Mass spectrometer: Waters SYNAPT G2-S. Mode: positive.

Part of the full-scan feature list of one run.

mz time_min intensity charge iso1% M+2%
385.146 3.41 1.7e3 - - -
346.222 3.41 1.6e3 - - -
409.146 3.41 7.6e2 - - -
229.141 3.41 7.6e2 - - -
429.185 3.41 7.1e2 - - -
127.040 3.41 4.6e2 - - -
423.160 3.41 4.5e2 - - -
462.232 3.49 3.1e3 1 21 -
113.964 3.49 1.4e3 - - -
469.178 3.49 7.0e2 - - -
115.965 3.49 4.5e2 - - -
332.243 3.55 2.5e3 - - -
411.200 3.55 1.7e3 - - -
177.163 3.55 1.0e3 - - -
225.111 3.55 7.1e2 - - -
131.951 3.55 6.7e2 - - -
115.055 3.62 1.8e3 - - -
126.972 3.62 1.5e3 - - -
349.087 3.62 1.4e3 - - -
209.115 3.62 7.2e2 - - -
144.992 3.62 4.7e2 - - -
124.956 3.62 4.1e2 - - -
316.209 3.62 3.8e2 - - -
302.196 3.68 2.6e3 1 10 -
267.121 3.68 1.8e3 - - -
328.210 3.68 1.2e3 - - -
195.912 3.68 1.2e3 - - -
151.076 3.68 1.1e3 - - -
191.143 3.68 8.6e2 - - -
199.022 3.68 5.4e2 - - -
483.145 3.74 1.9e3 1 40 -
471.215 3.74 8.5e2 - - -
207.101 3.74 7.8e2 - - -
249.111 3.74 6.4e2 - - -
326.197 3.74 4.2e2 - - -
131.050 3.82 1.2e5 - - -
149.060 3.82 6.9e3 - - -
383.130 3.82 5.4e3 1 14 -
118.065 3.82 4.6e3 - - -
167.107 3.82 1.4e3 - - -
443.155 3.82 9.5e2 - - -
497.125 3.82 5.9e2 - - -
163.075 3.82 5.1e2 - - -
183.101 3.82 4.1e2 - - -
425.143 3.87 1.4e3 - - -
233.117 3.87 1.4e3 - - -
251.127 3.87 1.2e3 - - -
481.129 3.87 1.1e3 - - -
185.116 3.87 9.2e2 - - -
137.060 3.87 6.8e2 - - -
423.127 3.87 6.8e2 - - -
421.110 3.87 5.5e2 - - -
407.131 3.87 4.9e2 - - -
193.123 3.87 4.4e2 - - -
137.988 4.01 1.8e3 1 10 35
158.961 4.01 5.8e2 - - -
333.062 4.01 5.7e2 - - -
236.938 4.01 3.9e2 - - -
367.135 4.09 2.5e3 - - -
265.105 4.09 8.4e2 - - -
114.972 4.09 6.0e2 - - -
110.009 4.09 4.3e2 - - -
123.118 4.09 3.8e2 - - -
142.966 4.14 1.4e3 - - -
182.058 4.14 4.9e2 - - -
261.110 4.20 4.6e2 - - -
328.211 4.28 1.9e3 - - -
141.959 4.28 1.8e3 - - -
311.082 4.41 3.4e4 - - -
153.095 4.41 1.6e4 - - -
431.031 4.41 6.0e3 - - -
371.080 4.41 2.9e3 - - -
171.102 4.41 2.6e3 - - -
195.097 4.41 1.6e3 - - -
177.090 4.41 6.3e2 - - -
311.016 4.47 3.2e3 - - -
125.070 4.47 2.1e3 - - -
371.090 4.47 1.2e3 - - -
171.113 4.47 8.2e2 - - -
143.078 4.47 5.5e2 - - -
170.061 4.47 5.4e2 - - -
233.068 4.47 3.8e2 - - -
141.929 4.55 1.9e3 - - -
137.959 4.55 1.7e3 - - -
195.872 4.55 9.8e2 - - -
144.072 4.61 1.5e3 - - -
113.940 4.61 1.2e3 - - -
142.937 4.61 1.1e3 - - -
235.085 4.61 7.5e2 - - -
139.959 4.61 7.0e2 - - -
209.110 4.61 4.1e2 - - -
135.090 4.66 4.7e3 - - -
431.034 4.66 4.5e3 - - -
293.078 4.66 3.0e3 - - -
107.064 4.66 2.2e3 - - -
158.928 4.66 6.5e2 - - -
287.039 4.66 3.9e2 - - -
125.960 4.74 2.0e3 - - -
126.945 4.74 1.5e3 - - -
229.092 4.74 6.5e2 - - -
173.042 4.74 4.1e2 - - -
142.955 5.07 1.3e3 - - -
144.981 5.12 4.2e2 - - -
227.127 5.20 8.9e3 - - -
287.099 5.26 4.3e2 - - -
158.961 5.32 7.8e2 - - -
117.935 5.32 4.8e2 - - -
137.988 5.38 2.2e3 - - -
195.912 5.38 1.4e3 1 13 -
131.951 5.38 9.3e2 - - -
114.972 5.38 6.3e2 - - -
115.965 5.38 4.8e2 - - -
463.155 5.43 2.1e4 - - -
170.060 5.43 9.9e3 - - -
151.075 5.43 8.2e3 - - -
247.132 5.43 4.3e3 - - -
144.102 5.43 1.7e3 - - -
123.081 5.43 9.9e2 - - -
171.149 5.43 8.7e2 - - -
142.966 5.51 1.2e3 - - -
124.956 5.51 3.9e2 - - -
328.211 5.57 1.6e3 - - -
118.086 5.57 1.3e3 - - -
312.083 5.57 7.7e2 - - -
163.075 5.57 6.0e2 - - -
333.061 5.57 5.6e2 - - -
409.145 5.57 4.2e2 - - -
286.201 5.70 1.8e4 - - -
308.185 5.70 1.8e3 - - -
141.959 5.70 1.7e3 - - -
126.972 5.70 1.7e3 - - -
113.964 5.70 1.4e3 - - -
130.050 5.70 1.4e3 - - -
129.067 5.70 7.6e2 - - -
110.009 5.70 5.2e2 - - -
425.140 5.70 5.0e2 - - -
122.061 5.70 3.9e2 - - -
125.986 5.78 1.9e3 - - -
271.205 5.78 1.7e3 - - -
225.148 5.78 1.6e3 1 22 -
249.111 5.78 1.3e3 - - -
125.096 5.78 6.1e2 - - -
221.116 5.78 5.5e2 - - -
156.077 5.78 5.1e2 - - -
236.938 5.78 4.3e2 - - -
135.117 5.84 6.8e2 - - -
453.208 5.84 4.5e2 - - -
144.993 5.84 4.1e2 - - -
159.957 5.84 3.8e2 - - -
349.237 5.89 3.8e3 - - -
298.201 5.89 2.8e3 - - -
159.117 5.89 1.4e3 - - -
423.162 5.89 1.4e3 - - -
157.102 5.89 9.3e2 - - -
489.247 5.89 7.6e2 - - -
115.055 5.89 7.5e2 - - -
147.117 5.89 5.4e2 - - -
411.162 5.89 5.0e2 - - -
109.102 5.89 3.9e2 - - -
145.101 5.89 3.8e2 - - -
203.107 5.97 1.8e3 - - -
229.142 5.97 1.1e3 - - -
263.126 5.97 1.1e3 - - -
374.253 5.97 9.8e2 - - -
289.219 5.97 9.5e2 - - -
139.988 5.97 8.3e2 - - -
141.984 5.97 4.3e2 - - -
149.060 5.97 3.8e2 - - -
311.080 6.11 7.3e4 - - -
253.043 6.17 1.9e3 - - -
125.936 6.17 1.8e3 - - -
314.096 6.17 1.5e3 - - -
141.902 6.17 1.4e3 - - -
113.919 6.17 1.3e3 - - -
126.921 6.17 1.2e3 - - -
195.835 6.17 8.9e2 - - -
139.057 6.17 5.8e2 - - -
173.010 6.17 4.7e2 - - -
349.098 6.25 4.6e3 - - -
507.055 6.25 2.7e3 - - -
137.933 6.25 1.7e3 - - -
272.999 6.25 1.0e3 - - -
142.910 6.25 9.6e2 - - -
255.108 6.25 8.0e2 - - -
131.898 6.25 6.4e2 - - -
156.015 6.25 5.5e2 - - -
233.061 6.25 5.1e2 - - -
205.076 6.25 5.0e2 - - -
356.100 6.30 3.5e3 - - -
225.059 6.30 1.4e3 - - -
299.080 6.30 1.3e3 - - -
457.021 6.30 1.2e3 - - -
437.004 6.30 1.0e3 - - -
317.085 6.30 9.9e2 - - -
195.061 6.30 5.3e2 - - -
166.018 6.30 4.0e2 - - -
358.115 6.36 9.5e3 - - -
271.097 6.36 3.3e3 - - -
364.974 6.36 3.1e3 - - -
253.094 6.36 2.2e3 - - -
